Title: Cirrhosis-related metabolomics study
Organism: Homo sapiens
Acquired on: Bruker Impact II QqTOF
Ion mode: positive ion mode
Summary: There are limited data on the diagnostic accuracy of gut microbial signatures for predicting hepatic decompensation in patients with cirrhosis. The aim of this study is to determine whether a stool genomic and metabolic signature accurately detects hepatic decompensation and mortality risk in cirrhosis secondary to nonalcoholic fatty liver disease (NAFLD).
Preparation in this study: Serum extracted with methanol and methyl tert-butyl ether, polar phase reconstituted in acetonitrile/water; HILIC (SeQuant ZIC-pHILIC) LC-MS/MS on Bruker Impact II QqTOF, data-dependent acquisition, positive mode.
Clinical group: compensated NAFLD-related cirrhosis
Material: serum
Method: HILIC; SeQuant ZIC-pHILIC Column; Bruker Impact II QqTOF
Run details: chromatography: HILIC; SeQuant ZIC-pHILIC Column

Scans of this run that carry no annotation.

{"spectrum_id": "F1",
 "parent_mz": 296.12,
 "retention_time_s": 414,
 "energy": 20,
 "peaks": [[87.05, 100], [129.06, 82], [296.13, 65]]}

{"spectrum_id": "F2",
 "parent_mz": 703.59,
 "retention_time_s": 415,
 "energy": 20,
 "peaks": [[184.08, 100], [703.58, 43], [701.57, 9], [185.08, 5], [683.95, 4], [496.35, 3]]}

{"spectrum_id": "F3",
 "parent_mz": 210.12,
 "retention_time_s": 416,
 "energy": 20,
 "peaks": [[130.13, 100], [75.05, 75]]}

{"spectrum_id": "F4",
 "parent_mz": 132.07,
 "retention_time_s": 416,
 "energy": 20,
 "peaks": [[86.06, 100], [73.07, 73], [114.06, 24]]}

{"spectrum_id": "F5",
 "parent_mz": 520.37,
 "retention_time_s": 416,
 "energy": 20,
 "peaks": [[184.08, 100], [104.11, 85], [520.35, 42], [506.37, 5], [518.33, 4], [504.35, 4], [86.10, 4], [185.08, 3], [105.11, 3], [258.12, 2]]}

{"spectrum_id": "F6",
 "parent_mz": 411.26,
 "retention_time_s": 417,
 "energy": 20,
 "peaks": [[313.28, 100], [155.02, 86], [393.25, 54]]}

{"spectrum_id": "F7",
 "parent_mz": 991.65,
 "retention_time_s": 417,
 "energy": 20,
 "peaks": [[991.68, 100], [496.35, 16], [497.35, 4], [989.66, 3]]}

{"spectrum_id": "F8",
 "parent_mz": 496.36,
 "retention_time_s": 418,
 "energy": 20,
 "peaks": [[184.08, 100], [496.35, 90], [104.11, 67], [478.34, 5], [185.08, 5], [105.11, 3], [86.10, 3]]}

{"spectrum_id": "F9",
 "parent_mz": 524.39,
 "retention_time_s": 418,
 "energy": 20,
 "peaks": [[524.38, 100], [184.08, 89], [104.11, 74], [522.36, 29], [506.37, 5], [185.08, 5], [105.11, 4], [86.10, 3]]}

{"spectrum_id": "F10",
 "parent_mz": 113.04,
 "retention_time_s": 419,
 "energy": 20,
 "peaks": [[113.04, 100], [70.03, 68]]}

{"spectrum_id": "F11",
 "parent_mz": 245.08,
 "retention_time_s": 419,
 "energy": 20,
 "peaks": [[113.04, 100], [88.08, 6], [114.04, 5]]}

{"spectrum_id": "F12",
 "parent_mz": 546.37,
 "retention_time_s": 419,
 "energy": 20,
 "peaks": [[544.35, 100], [104.11, 93], [184.08, 90], [546.36, 85], [137.05, 14], [487.29, 8], [105.11, 7], [86.10, 6]]}

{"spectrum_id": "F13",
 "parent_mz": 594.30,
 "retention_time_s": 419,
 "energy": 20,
 "peaks": [[592.48, 100]]}

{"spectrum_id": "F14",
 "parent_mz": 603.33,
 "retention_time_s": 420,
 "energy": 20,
 "peaks": [[341.31, 100], [594.31, 82], [594.37, 81]]}

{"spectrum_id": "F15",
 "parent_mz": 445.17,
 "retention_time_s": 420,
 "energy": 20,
 "peaks": [[113.04, 100], [201.09, 85]]}

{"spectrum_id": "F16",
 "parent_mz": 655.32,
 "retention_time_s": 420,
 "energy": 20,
 "peaks": [[393.25, 100], [313.28, 43]]}

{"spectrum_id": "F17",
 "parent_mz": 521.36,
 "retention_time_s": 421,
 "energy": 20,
 "peaks": [[184.08, 100], [104.11, 84], [521.35, 8], [506.37, 5], [185.08, 4], [86.10, 4], [105.11, 3], [504.35, 2], [258.12, 2]]}

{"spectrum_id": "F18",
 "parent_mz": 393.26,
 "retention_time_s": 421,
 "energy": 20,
 "peaks": [[155.02, 100], [120.09, 84], [235.11, 52]]}

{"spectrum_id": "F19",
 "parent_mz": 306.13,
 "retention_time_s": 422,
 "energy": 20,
 "peaks": [[113.04, 100]]}

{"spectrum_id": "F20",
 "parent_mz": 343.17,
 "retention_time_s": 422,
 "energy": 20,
 "peaks": [[133.07, 100]]}

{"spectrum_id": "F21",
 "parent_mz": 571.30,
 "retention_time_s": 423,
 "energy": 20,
 "peaks": [[137.05, 100], [184.08, 14], [569.36, 12]]}

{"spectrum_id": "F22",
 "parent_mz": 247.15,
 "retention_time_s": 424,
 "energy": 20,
 "peaks": [[113.04, 100], [188.08, 80], [146.07, 64], [144.09, 19], [118.07, 15], [114.07, 14], [189.08, 12]]}

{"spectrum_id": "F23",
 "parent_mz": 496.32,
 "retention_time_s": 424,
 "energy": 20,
 "peaks": [[184.08, 100], [496.35, 97], [104.11, 73], [478.34, 6], [185.08, 5], [105.11, 4], [86.10, 4]]}

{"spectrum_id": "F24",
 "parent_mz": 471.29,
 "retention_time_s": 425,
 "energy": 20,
 "peaks": [[393.25, 100], [313.28, 92], [155.02, 60], [469.32, 34], [104.11, 22], [394.25, 20], [314.29, 18], [184.08, 18], [173.03, 12], [98.99, 12], [311.26, 12]]}

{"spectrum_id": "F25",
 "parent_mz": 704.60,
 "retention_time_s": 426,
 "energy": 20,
 "peaks": [[184.08, 100], [704.58, 23], [185.08, 7], [702.57, 7], [496.35, 7]]}

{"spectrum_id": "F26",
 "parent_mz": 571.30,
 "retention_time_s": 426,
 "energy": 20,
 "peaks": [[137.05, 100], [184.08, 6]]}

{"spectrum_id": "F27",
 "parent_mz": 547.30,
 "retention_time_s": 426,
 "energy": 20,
 "peaks": [[137.05, 100], [184.08, 35], [104.11, 30], [544.35, 16], [545.35, 15], [547.37, 13], [138.05, 8]]}

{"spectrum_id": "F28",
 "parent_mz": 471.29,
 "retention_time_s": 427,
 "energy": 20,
 "peaks": [[393.25, 100], [313.28, 89], [155.02, 40], [314.28, 21], [394.25, 17], [469.32, 17], [104.11, 13], [239.24, 11], [173.03, 10], [98.99, 8], [184.08, 7]]}

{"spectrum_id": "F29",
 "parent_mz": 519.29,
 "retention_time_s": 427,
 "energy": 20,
 "peaks": [[184.08, 100], [104.11, 89], [504.35, 8], [86.10, 7], [185.08, 4], [105.11, 4], [287.24, 4], [98.99, 4], [502.34, 3], [459.25, 3]]}

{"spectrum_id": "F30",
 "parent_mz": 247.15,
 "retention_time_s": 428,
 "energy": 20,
 "peaks": [[146.06, 100], [188.08, 96], [144.09, 30], [118.07, 20], [115.05, 18], [113.04, 10], [189.08, 10], [147.07, 8], [97.03, 8], [247.15, 8], [126.06, 7]]}

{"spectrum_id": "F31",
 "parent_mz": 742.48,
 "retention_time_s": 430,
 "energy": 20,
 "peaks": [[496.35, 100], [742.48, 49], [497.35, 30]]}

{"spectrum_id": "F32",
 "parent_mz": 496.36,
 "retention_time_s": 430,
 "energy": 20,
 "peaks": [[496.35, 100], [184.08, 97], [104.11, 74], [478.34, 7], [185.08, 5], [105.11, 4], [86.10, 4], [313.28, 2], [258.12, 2]]}

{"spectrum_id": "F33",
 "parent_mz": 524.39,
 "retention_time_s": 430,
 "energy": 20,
 "peaks": [[524.38, 100], [184.08, 70], [104.11, 62], [522.36, 26], [185.08, 5], [506.37, 5], [86.10, 3], [105.11, 3], [258.12, 2], [507.37, 2], [504.35, 2]]}

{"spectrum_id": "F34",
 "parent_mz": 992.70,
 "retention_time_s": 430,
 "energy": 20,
 "peaks": [[992.69, 100], [496.35, 26], [497.35, 8]]}

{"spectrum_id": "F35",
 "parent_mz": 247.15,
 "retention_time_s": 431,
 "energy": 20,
 "peaks": [[188.08, 100], [146.07, 87], [118.07, 24], [144.09, 23], [115.05, 14], [189.08, 13], [147.07, 9], [170.07, 8], [97.03, 7]]}

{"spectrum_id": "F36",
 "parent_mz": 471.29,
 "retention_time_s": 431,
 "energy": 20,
 "peaks": [[393.25, 100], [313.28, 86], [155.02, 60], [394.25, 23], [314.28, 18], [469.32, 15], [239.24, 13], [104.11, 11], [98.99, 11], [173.03, 8], [184.08, 7]]}

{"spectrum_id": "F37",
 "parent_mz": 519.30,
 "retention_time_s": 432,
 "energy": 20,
 "peaks": [[184.08, 100], [104.11, 100], [504.35, 7], [287.24, 5], [185.08, 5], [502.34, 4], [459.26, 4], [173.03, 4], [86.10, 3], [441.25, 3]]}

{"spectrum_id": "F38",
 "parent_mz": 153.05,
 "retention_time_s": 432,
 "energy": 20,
 "peaks": [[137.05, 100], [110.04, 69], [153.05, 46]]}

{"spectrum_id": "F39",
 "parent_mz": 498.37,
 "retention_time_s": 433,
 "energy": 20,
 "peaks": [[184.08, 100], [496.35, 96], [104.11, 76], [478.34, 6], [498.35, 6], [185.08, 6], [86.10, 5], [105.11, 4], [313.28, 2], [258.12, 2]]}

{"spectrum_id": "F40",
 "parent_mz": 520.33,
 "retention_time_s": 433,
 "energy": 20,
 "peaks": [[184.08, 100], [104.11, 97], [520.35, 52], [86.10, 5], [506.37, 5], [504.35, 4], [185.08, 4], [258.12, 4], [518.33, 3], [105.11, 3], [502.34, 2], [459.26, 2], [287.25, 2]]}

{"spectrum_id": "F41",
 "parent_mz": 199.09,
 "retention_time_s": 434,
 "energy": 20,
 "peaks": [[137.05, 100], [181.08, 49], [157.08, 28], [124.06, 19], [84.05, 14], [138.05, 10]]}

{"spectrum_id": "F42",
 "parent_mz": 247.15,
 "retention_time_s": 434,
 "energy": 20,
 "peaks": [[188.08, 100], [146.06, 94], [118.07, 28], [144.09, 26], [189.08, 12], [170.06, 8], [143.08, 6], [147.07, 6], [247.15, 5], [115.06, 4]]}

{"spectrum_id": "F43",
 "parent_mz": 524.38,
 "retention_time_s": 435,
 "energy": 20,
 "peaks": [[524.38, 100], [184.08, 68], [104.11, 60], [522.36, 29], [506.37, 5], [185.08, 4], [86.10, 4], [105.11, 3], [507.37, 1]]}

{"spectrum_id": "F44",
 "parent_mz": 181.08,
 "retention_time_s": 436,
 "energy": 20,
 "peaks": [[181.08, 100]]}

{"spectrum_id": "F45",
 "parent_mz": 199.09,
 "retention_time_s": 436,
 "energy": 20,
 "peaks": [[181.08, 100], [157.08, 64], [137.05, 41], [124.05, 30], [138.07, 16], [72.06, 13]]}

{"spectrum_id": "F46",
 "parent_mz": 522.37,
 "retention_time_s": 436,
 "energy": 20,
 "peaks": [[184.08, 100], [104.11, 95], [522.36, 45], [520.35, 19], [506.37, 6], [185.08, 5], [105.11, 4], [86.10, 3], [258.12, 2]]}

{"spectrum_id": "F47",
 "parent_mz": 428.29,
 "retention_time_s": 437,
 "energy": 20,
 "peaks": [[313.28, 100], [393.25, 92], [155.02, 45], [314.28, 31], [394.25, 21], [173.03, 16]]}

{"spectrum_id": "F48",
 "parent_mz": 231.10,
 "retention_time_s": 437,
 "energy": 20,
 "peaks": [[120.07, 100], [84.05, 79]]}

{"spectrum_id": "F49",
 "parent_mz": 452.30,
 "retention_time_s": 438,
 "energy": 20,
 "peaks": [[337.28, 100], [155.02, 71], [417.25, 66], [263.24, 40], [339.29, 40], [98.99, 27], [419.26, 24], [338.29, 19], [109.11, 18], [173.03, 18], [95.09, 17], [81.07, 14]]}

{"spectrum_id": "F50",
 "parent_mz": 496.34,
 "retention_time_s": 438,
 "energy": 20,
 "peaks": [[496.35, 100], [184.08, 94], [104.11, 73], [478.34, 6], [185.08, 5], [105.11, 4], [86.10, 3], [313.28, 2]]}

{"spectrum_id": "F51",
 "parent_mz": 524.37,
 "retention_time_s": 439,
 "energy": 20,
 "peaks": [[524.38, 100], [184.08, 69], [104.11, 63], [522.36, 26], [506.37, 5], [185.08, 5], [105.11, 4], [86.10, 3]]}
